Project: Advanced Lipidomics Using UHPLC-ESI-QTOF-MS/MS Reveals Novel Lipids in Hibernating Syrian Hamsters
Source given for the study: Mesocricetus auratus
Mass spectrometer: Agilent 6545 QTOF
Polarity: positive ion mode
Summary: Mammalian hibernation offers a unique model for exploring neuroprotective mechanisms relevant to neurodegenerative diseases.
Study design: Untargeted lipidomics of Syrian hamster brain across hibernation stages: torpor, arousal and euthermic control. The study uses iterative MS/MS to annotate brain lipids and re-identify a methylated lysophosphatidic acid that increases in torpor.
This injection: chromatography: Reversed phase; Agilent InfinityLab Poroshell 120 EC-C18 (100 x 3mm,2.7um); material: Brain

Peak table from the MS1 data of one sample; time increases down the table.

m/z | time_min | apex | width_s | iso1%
388.317 | 16.69 | 4.3e2 | 64 | -
615.486 | 16.70 | 3.9e2 | 11 | -
164.921 | 16.71 | 4.2e2 | 11 | -
509.019 | 16.73 | 3.9e2 | 4 | -
641.590 | 16.74 | 4.8e2 | 75 | -
242.284 | 16.74 | 4.3e2 | 8 | -
159.037 | 16.75 | 6.7e2 | 34 | -
172.115 | 16.75 | 4.6e2 | 3 | -
395.356 | 16.76 | 4.6e2 | 6 | -
285.030 | 16.77 | 5.0e2 | 16 | -
479.405 | 16.77 | 4.7e2 | 45 | -
449.395 | 16.77 | 4.5e2 | 15 | -
419.314 | 16.78 | 4.0e2 | 8 | -
157.139 | 16.78 | 4.3e2 | 2 | -
234.185 | 16.78 | 4.0e2 | 10 | -
522.597 | 16.78 | 3.9e2 | 2 | -
443.347 | 16.78 | 3.7e2 | 15 | -
623.617 | 16.79 | 4.9e2 | 2 | -
244.953 | 16.79 | 4.6e2 | 7 | -
527.435 | 16.79 | 6.8e2 | 93 | -
131.162 | 16.80 | 5.8e2 | 24 | -
118.123 | 16.80 | 4.4e2 | 7 | -
541.451 | 16.80 | 4.3e2 | 16 | -
350.326 | 16.80 | 3.9e2 | 6 | -
578.987 | 16.82 | 6.2e2 | 121 | -
370.991 | 16.82 | 4.6e2 | 22 | -
169.133 | 16.82 | 4.5e2 | 9 | -
660.990 | 16.82 | 4.5e2 | 51 | -
401.348 | 16.82 | 4.4e2 | 33 | -
398.231 | 16.82 | 4.4e2 | 6 | -
428.376 | 16.82 | 4.2e2 | 3 | -
327.002 | 16.83 | 5.2e2 | 18 | -
445.381 | 16.83 | 4.0e2 | 6 | -
152.107 | 16.83 | 3.8e2 | 4 | -
239.022 | 16.83 | 3.8e2 | 11 | -
227.000 | 16.83 | 4.1e2 | 4 | -
332.331 | 16.84 | 1.8e3 | 415 | -
172.115 | 16.84 | 4.8e2 | 12 | -
216.959 | 16.84 | 4.3e2 | 8 | -
284.994 | 16.86 | 8.6e2 | 33 | -
325.228 | 16.86 | 4.0e2 | 7 | -
421.362 | 16.86 | 4.7e2 | 30 | -
405.368 | 16.87 | 4.4e2 | 6 | -
672.525 | 16.89 | 5.7e2 | 11 | -
435.265 | 16.89 | 5.2e2 | 42 | -
178.134 | 16.89 | 3.9e2 | 4 | -
910.870 | 16.91 | 6.1e2 | 9 | -
644.494 | 16.91 | 7.2e2 | 121 | -
456.285 | 16.91 | 5.0e2 | 70 | -
665.459 | 16.91 | 4.7e2 | 42 | -
591.023 | 16.92 | 4.3e2 | 67 | -
930.797 | 16.92 | 8.7e2 | 9 | -
913.819 | 16.93 | 1.3e3 | 9 | -
202.217 | 16.93 | 4.3e2 | 7 | -
230.248 | 16.95 | 4.2e2 | 6 | -
590.464 | 16.95 | 3.7e2 | 9 | -
453.398 | 16.95 | 5.0e2 | 36 | -
377.015 | 16.95 | 5.0e2 | 4 | -
623.618 | 16.95 | 4.3e2 | 13 | -
914.823 | 16.96 | 8.7e2 | 8 | -
931.798 | 16.96 | 5.0e2 | 8 | -
128.125 | 16.96 | 4.8e2 | 5 | -
929.793 | 16.97 | 1.3e3 | 10 | -
171.157 | 16.97 | 9.3e2 | 20 | -
157.140 | 16.97 | 5.0e2 | 21 | -
285.030 | 16.97 | 4.7e2 | 14 | -
400.344 | 16.97 | 4.2e2 | 15 | -
285.335 | 16.98 | 4.2e2 | 2 | -
118.123 | 16.99 | 5.2e2 | 17 | -
350.326 | 16.99 | 4.5e2 | 15 | -
104.107 | 17.00 | 3.8e2 | 6 | -
239.021 | 17.01 | 4.1e2 | 3 | -
447.347 | 17.02 | 4.4e2 | 5 | -
615.486 | 17.04 | 4.6e2 | 41 | -
423.337 | 17.04 | 4.0e2 | 29 | -
267.017 | 17.04 | 5.0e2 | 19 | -
234.185 | 17.04 | 4.5e2 | 30 | -
588.983 | 17.04 | 3.9e2 | 5 | -
445.382 | 17.04 | 3.8e2 | 8 | -
184.979 | 17.04 | 3.7e2 | 3 | -
443.347 | 17.04 | 3.7e2 | 8 | -
150.113 | 17.05 | 4.3e2 | 6 | -
395.356 | 17.05 | 4.1e2 | 11 | -
178.134 | 17.05 | 4.1e2 | 6 | -
152.107 | 17.05 | 4.2e2 | 13 | -
702.535 | 17.06 | 5.6e2 | 80 | -
242.284 | 17.06 | 4.3e2 | 5 | -
216.959 | 17.06 | 3.8e2 | 16 | -
100.076 | 17.07 | 6.1e2 | 39 | -
881.564 | 17.07 | 4.0e2 | 18 | -
169.966 | 17.07 | 4.0e2 | 9 | -
230.248 | 17.08 | 4.4e2 | 3 | -
370.990 | 17.08 | 4.1e2 | 3 | -
403.361 | 17.09 | 1.1e3 | 4 | -
312.363 | 17.09 | 4.1e2 | 8 | -
479.405 | 17.09 | 3.8e2 | 7 | -
285.334 | 17.09 | 3.8e2 | 5 | -
506.389 | 17.10 | 5.7e2 | 49 | -
104.107 | 17.10 | 4.9e2 | 9 | -
452.993 | 17.10 | 4.2e2 | 6 | -
497.425 | 17.11 | 5.0e2 | 29 | -
377.015 | 17.11 | 4.6e2 | 11 | -
429.376 | 17.12 | 4.1e2 | 11 | -
363.310 | 17.12 | 4.6e2 | 4 | -
400.344 | 17.12 | 4.2e2 | 3 | -
399.022 | 17.12 | 3.9e2 | 7 | -
366.996 | 17.12 | 3.9e2 | 3 | -
425.366 | 17.13 | 5.9e2 | 43 | -
405.368 | 17.13 | 4.6e2 | 11 | -
256.978 | 17.13 | 3.8e2 | 4 | -
419.315 | 17.13 | 3.7e2 | 7 | -
672.524 | 17.14 | 4.8e2 | 2 | -
327.002 | 17.14 | 4.2e2 | 5 | -
325.227 | 17.15 | 4.4e2 | 10 | -
312.363 | 17.15 | 4.6e2 | 10 | -
140.143 | 17.15 | 4.5e2 | 9 | -
164.921 | 17.15 | 4.4e2 | 20 | -
445.381 | 17.16 | 5.4e2 | 42 | -
226.988 | 17.16 | 4.9e2 | 4 | -
395.305 | 17.16 | 4.8e2 | 46 | -
327.000 | 17.16 | 4.6e2 | 5 | -
480.989 | 17.17 | 4.9e2 | 22 | -
350.327 | 17.17 | 4.8e2 | 4 | -
588.985 | 17.17 | 4.0e2 | 12 | -
449.395 | 17.18 | 4.5e2 | 9 | -
238.093 | 17.18 | 4.1e2 | 8 | -
244.954 | 17.19 | 4.0e2 | 11 | -
450.341 | 17.19 | 3.8e2 | 5 | -
385.178 | 17.20 | 5.2e2 | 85 | -
327.381 | 17.20 | 4.0e2 | 7 | -
421.362 | 17.21 | 4.4e2 | 5 | -
654.993 | 17.21 | 4.1e2 | 6 | -
696.649 | 17.22 | 4.6e2 | 17 | -
924.015 | 17.22 | 3.7e2 | 8 | -
377.331 | 17.22 | 5.5e2 | 42 | -
224.128 | 17.22 | 4.8e2 | 40 | -
128.126 | 17.22 | 4.1e2 | 2 | -
150.113 | 17.23 | 3.8e2 | 7 | -
479.406 | 17.23 | 3.8e2 | 11 | -
541.450 | 17.24 | 4.7e2 | 16 | -
607.018 | 17.24 | 4.1e2 | 10 | -
172.115 | 17.24 | 3.8e2 | 11 | -
311.007 | 17.25 | 4.1e2 | 12 | -
575.027 | 17.25 | 3.9e2 | 6 | -
429.379 | 17.25 | 4.4e2 | 2 | -
239.023 | 17.26 | 3.9e2 | 5 | -
196.181 | 17.28 | 5.0e2 | 14 | -
395.357 | 17.28 | 3.7e2 | 3 | -
327.201 | 17.29 | 5.8e2 | 15 | -
964.910 | 17.29 | 6.7e2 | 10 | -
660.990 | 17.29 | 6.6e2 | 3 | -
456.285 | 17.29 | 5.0e2 | 12 | -
242.284 | 17.29 | 3.8e2 | 10 | -
243.978 | 17.30 | 3.9e2 | 3 | -
672.525 | 17.30 | 4.4e2 | 14 | -
924.018 | 17.30 | 4.1e2 | 3 | -
623.617 | 17.30 | 4.0e2 | 10 | -
963.905 | 17.31 | 7.7e2 | 14 | -
688.520 | 17.31 | 5.5e2 | 26 | -
267.017 | 17.32 | 4.0e2 | 16 | -
350.326 | 17.32 | 3.8e2 | 36 | -
100.113 | 17.32 | 5.7e2 | 16 | -
659.510 | 17.32 | 4.4e2 | 2 | -
210.196 | 17.33 | 3.9e2 | 9 | -
391.351 | 17.33 | 6.6e2 | 40 | -
295.011 | 17.34 | 9.6e2 | 21 | -
395.356 | 17.34 | 4.2e2 | 37 | -
601.473 | 17.34 | 4.1e2 | 15 | -
497.425 | 17.34 | 5.3e2 | 19 | -
452.993 | 17.36 | 4.4e2 | 5 | -
429.376 | 17.36 | 4.9e2 | 25 | -
327.002 | 17.36 | 4.0e2 | 41 | -
464.994 | 17.37 | 7.7e2 | 143 | -
433.005 | 17.37 | 6.7e2 | 23 | -
389.396 | 17.37 | 4.2e2 | 6 | -
641.590 | 17.37 | 4.1e2 | 17 | -
152.107 | 17.37 | 4.0e2 | 5 | -
435.269 | 17.37 | 4.0e2 | 5 | -
400.344 | 17.37 | 3.9e2 | 7 | -
118.123 | 17.38 | 5.0e2 | 2 | -
151.096 | 17.39 | 6.4e2 | 54 | -
185.166 | 17.39 | 3.9e2 | 4 | -
164.921 | 17.39 | 5.3e2 | 18 | -
242.006 | 17.39 | 3.9e2 | 12 | -
311.006 | 17.41 | 3.9e2 | 4 | -
669.622 | 17.41 | 4.6e2 | 19 | -
377.329 | 17.42 | 5.0e2 | 5 | -
449.394 | 17.42 | 4.5e2 | 6 | -
607.018 | 17.42 | 3.8e2 | 8 | -
143.126 | 17.42 | 4.1e2 | 5 | -
110.084 | 17.43 | 3.8e2 | 3 | -
150.112 | 17.43 | 5.0e2 | 8 | -
244.954 | 17.44 | 3.9e2 | 5 | -
423.337 | 17.44 | 3.7e2 | 3 | -
172.115 | 17.45 | 4.7e2 | 6 | -
234.185 | 17.45 | 4.4e2 | 2 | -
166.159 | 17.46 | 5.0e2 | 4 | -
541.451 | 17.47 | 4.2e2 | 7 | -
393.008 | 17.47 | 4.2e2 | 5 | -
572.452 | 17.47 | 5.2e2 | 79 | -
327.382 | 17.47 | 5.1e2 | 10 | -
104.107 | 17.47 | 4.8e2 | 16 | -
401.347 | 17.47 | 4.3e2 | 20 | -
230.248 | 17.48 | 4.4e2 | 31 | -
590.464 | 17.48 | 4.3e2 | 6 | -
128.125 | 17.48 | 5.0e2 | 14 | -
213.045 | 17.49 | 6.1e2 | 6 | -
686.982 | 17.49 | 4.3e2 | 13 | -
377.014 | 17.49 | 3.8e2 | 13 | -
449.395 | 17.50 | 4.3e2 | 4 | -
405.368 | 17.51 | 5.8e2 | 42 | -
615.486 | 17.51 | 4.2e2 | 19 | -
398.232 | 17.51 | 4.2e2 | 4 | -
140.143 | 17.52 | 3.8e2 | 10 | -
549.506 | 17.52 | 4.2e2 | 7 | -
238.092 | 17.53 | 3.9e2 | 11 | -
185.170 | 17.53 | 4.0e2 | 3 | -
285.030 | 17.54 | 5.8e2 | 24 | -
591.022 | 17.54 | 4.0e2 | 5 | -
400.344 | 17.54 | 3.8e2 | 8 | -
605.455 | 17.55 | 3.8e2 | 8 | -
216.959 | 17.56 | 4.1e2 | 6 | -
370.992 | 17.56 | 4.0e2 | 10 | -
409.321 | 17.57 | 5.3e2 | 28 | -
479.404 | 17.58 | 3.9e2 | 10 | -
271.973 | 17.59 | 3.8e2 | 5 | -
665.460 | 17.59 | 4.6e2 | 23 | -
452.994 | 17.59 | 4.2e2 | 13 | -
285.334 | 17.59 | 3.8e2 | 7 | -
128.126 | 17.60 | 5.4e2 | 5 | -
764.573 | 17.60 | 5.0e2 | 97 | -
480.989 | 17.60 | 4.6e2 | 37 | -
213.045 | 17.61 | 5.2e2 | 24 | -
660.989 | 17.62 | 4.5e2 | 10 | -
924.013 | 17.62 | 3.8e2 | 10 | -
641.591 | 17.63 | 4.5e2 | 31 | -
585.477 | 17.63 | 3.7e2 | 7 | -
588.984 | 17.64 | 4.5e2 | 14 | -
150.113 | 17.64 | 4.1e2 | 7 | -
371.162 | 17.64 | 7.4e2 | 7 | -
285.029 | 17.64 | 4.0e2 | 3 | -
152.143 | 17.65 | 7.4e2 | 19 | -
172.115 | 17.65 | 4.8e2 | 7 | -
388.317 | 17.66 | 5.1e2 | 24 | -
234.185 | 17.66 | 4.2e2 | 5 | -
534.996 | 17.66 | 4.0e2 | 3 | -
312.363 | 17.66 | 3.8e2 | 1 | -
399.022 | 17.66 | 3.7e2 | 13 | -
152.106 | 17.66 | 3.7e2 | 5 | -
564.358 | 17.67 | 6.0e2 | 31 | -
447.346 | 17.67 | 4.4e2 | 19 | -
216.959 | 17.67 | 4.4e2 | 11 | -
541.450 | 17.67 | 3.9e2 | 7 | -
100.112 | 17.68 | 5.3e2 | 14 | -
118.123 | 17.68 | 3.9e2 | 6 | -
140.143 | 17.69 | 4.3e2 | 5 | -
572.991 | 17.69 | 4.8e2 | 38 | -
128.126 | 17.69 | 4.2e2 | 4 | -
456.285 | 17.70 | 5.4e2 | 31 | -
591.023 | 17.70 | 4.0e2 | 9 | -
393.008 | 17.70 | 3.7e2 | 9 | -
157.140 | 17.72 | 4.8e2 | 20 | -
196.181 | 17.72 | 4.5e2 | 17 | -
239.023 | 17.72 | 4.4e2 | 5 | -
356.333 | 17.73 | 4.8e2 | 6 | -
392.287 | 17.73 | 3.8e2 | 8 | -
242.284 | 17.73 | 4.7e2 | 19 | -
607.018 | 17.73 | 3.8e2 | 5 | -
493.025 | 17.74 | 4.0e2 | 12 | -
143.126 | 17.75 | 4.9e2 | 2 | -
227.001 | 17.76 | 5.6e2 | 8 | -
590.464 | 17.77 | 4.5e2 | 18 | -
377.328 | 17.78 | 5.2e2 | 3 | -
601.473 | 17.78 | 4.7e2 | 27 | -
244.954 | 17.78 | 4.3e2 | 16 | -
312.362 | 17.78 | 4.0e2 | 7 | -
686.982 | 17.78 | 3.8e2 | 13 | -
370.991 | 17.78 | 4.2e2 | 8 | -
172.115 | 17.78 | 3.9e2 | 12 | -
377.331 | 17.79 | 5.6e2 | 31 | -
607.018 | 17.79 | 5.0e2 | 11 | -
131.162 | 17.79 | 4.9e2 | 9 | -
669.621 | 17.79 | 4.5e2 | 7 | -
327.381 | 17.79 | 4.0e2 | 8 | -
238.093 | 17.79 | 4.0e2 | 5 | -
589.529 | 17.79 | 3.9e2 | 5 | -
660.989 | 17.80 | 4.3e2 | 11 | -
216.959 | 17.81 | 4.3e2 | 6 | -
497.425 | 17.82 | 5.7e2 | 21 | -
143.126 | 17.82 | 3.7e2 | 6 | -
585.476 | 17.82 | 4.4e2 | 5 | -
449.395 | 17.82 | 4.1e2 | 5 | -
311.007 | 17.83 | 5.1e2 | 25 | -
463.317 | 17.83 | 4.5e2 | 6 | -
421.362 | 17.83 | 3.8e2 | 13 | -
549.506 | 17.84 | 4.0e2 | 7 | -
435.265 | 17.85 | 5.6e2 | 30 | -
230.249 | 17.85 | 4.0e2 | 4 | -
118.123 | 17.86 | 4.0e2 | 6 | -
452.994 | 17.86 | 5.0e2 | 14 | -
409.320 | 17.86 | 3.9e2 | 9 | -
357.147 | 17.87 | 5.2e2 | 36 | -
457.321 | 17.87 | 4.4e2 | 11 | -
226.990 | 17.87 | 4.0e2 | 5 | -
243.978 | 17.87 | 3.9e2 | 5 | -
256.998 | 17.88 | 9.0e2 | 2 | -
665.459 | 17.88 | 4.5e2 | 5 | -
541.451 | 17.88 | 4.2e2 | 8 | -
672.526 | 17.88 | 4.0e2 | 8 | -
881.565 | 17.88 | 4.2e2 | 5 | -
764.574 | 17.88 | 4.2e2 | 11 | -
370.991 | 17.88 | 3.7e2 | 7 | -
453.398 | 17.89 | 5.8e2 | 22 | -
589.529 | 17.90 | 5.0e2 | 4 | -
131.163 | 17.90 | 5.7e2 | 8 | -
169.170 | 17.90 | 5.5e2 | 7 | -
128.126 | 17.90 | 4.4e2 | 9 | -
605.455 | 17.90 | 4.1e2 | 2 | -
234.184 | 17.90 | 4.1e2 | 4 | -
977.922 | 17.91 | 4.9e2 | 11 | 86
239.022 | 17.91 | 4.9e2 | 10 | -
163.968 | 17.91 | 6.2e2 | 8 | -
242.284 | 17.91 | 4.1e2 | 10 | -
178.133 | 17.91 | 3.9e2 | 5 | -
615.487 | 17.91 | 3.9e2 | 8 | -
644.996 | 17.92 | 4.5e2 | 6 | -
350.326 | 17.92 | 3.7e2 | 5 | -
198.993 | 17.93 | 5.1e2 | 27 | -
327.382 | 17.94 | 5.2e2 | 3 | -
159.000 | 17.94 | 5.7e2 | 36 | -
184.980 | 17.95 | 3.9e2 | 6 | -
449.000 | 17.96 | 1.1e3 | 6 | -
531.003 | 17.96 | 9.5e2 | 5 | -
654.996 | 17.96 | 7.2e2 | 3 | -
351.002 | 17.96 | 6.9e2 | 5 | -
629.002 | 17.96 | 5.4e2 | 3 | -
669.623 | 17.96 | 4.2e2 | 7 | -
313.024 | 17.96 | 3.7e2 | 10 | -
546.997 | 17.96 | 8.7e2 | 79 | -
515.009 | 17.96 | 7.9e2 | 2 | -
588.985 | 17.96 | 7.2e2 | 4 | -
392.992 | 17.96 | 6.4e2 | 5 | -
670.988 | 17.96 | 5.6e2 | 24 | -
752.992 | 17.96 | 5.5e2 | 4 | -
639.001 | 17.96 | 4.9e2 | 3 | -
433.006 | 17.97 | 1.1e3 | 3 | -
164.129 | 17.97 | 9.3e2 | 4 | -
405.010 | 17.97 | 6.2e2 | 7 | -
572.992 | 17.97 | 6.1e2 | 4 | -
556.998 | 17.97 | 6.1e2 | 3 | -
162.113 | 17.98 | 4.9e2 | 13 | -
228.984 | 17.99 | 9.5e2 | 6 | -
242.978 | 17.99 | 6.5e2 | 4 | -
352.976 | 17.99 | 5.5e2 | 3 | -
129.109 | 17.99 | 3.8e2 | 4 | -
104.107 | 18.00 | 9.4e2 | 4 | -
188.969 | 18.00 | 5.9e2 | 5 | -
818.593 | 18.01 | 1.1e3 | 5 | -
103.956 | 18.01 | 6.5e2 | 7 | -
182.166 | 18.01 | 4.4e2 | 6 | -
846.624 | 18.02 | 6.3e2 | 5 | -
790.561 | 18.02 | 3.8e2 | 5 | -
206.910 | 18.02 | 6.6e2 | 4 | -
844.609 | 18.03 | 7.9e2 | 5 | 56
248.897 | 18.03 | 6.2e2 | 6 | -
819.597 | 18.03 | 6.2e2 | 4 | -
306.853 | 18.03 | 4.2e2 | 4 | -
203.223 | 18.04 | 4.3e2 | 5 | -
395.412 | 18.04 | 3.9e2 | 3 | -
149.931 | 18.04 | 4.2e2 | 4 | -
108.904 | 18.05 | 1.2e3 | 8 | -
215.224 | 18.06 | 7.8e2 | 4 | -
232.931 | 18.06 | 4.2e2 | 9 | -
106.905 | 18.07 | 1.4e3 | 5 | -
226.134 | 18.07 | 3.7e2 | 3 | -
250.144 | 18.09 | 5.0e2 | 5 | -
227.223 | 18.09 | 4.9e2 | 10 | -
182.165 | 18.11 | 4.5e2 | 2 | -
760.587 | 18.13 | 4.4e2 | 3 | -
511.397 | 18.13 | 3.7e2 | 8 | -
258.182 | 18.15 | 4.0e2 | 8 | -
124.113 | 18.16 | 5.2e2 | 8 | -
184.073 | 18.16 | 8.9e2 | 15 | -
230.957 | 18.17 | 4.2e2 | 16 | -
148.954 | 18.19 | 4.5e2 | 5 | -
155.974 | 18.21 | 4.4e2 | 5 | -
238.094 | 18.21 | 4.2e2 | 2 | -
399.317 | 18.21 | 3.7e2 | 4 | -
384.295 | 18.23 | 4.2e2 | 7 | -
188.969 | 18.24 | 4.3e2 | 12 | -
162.113 | 18.26 | 4.3e2 | 5 | -
122.054 | 18.26 | 5.5e2 | 3 | -
287.207 | 18.27 | 4.8e2 | 9 | -
190.942 | 18.28 | 1.1e3 | 51 | -
100.076 | 18.28 | 3.8e2 | 5 | -
100.112 | 18.28 | 3.8e2 | 4 | -
258.181 | 18.29 | 3.9e2 | 8 | -
101.107 | 18.30 | 5.1e2 | 15 | -
399.315 | 18.30 | 4.1e2 | 5 | -
286.231 | 18.30 | 3.8e2 | 3 | -
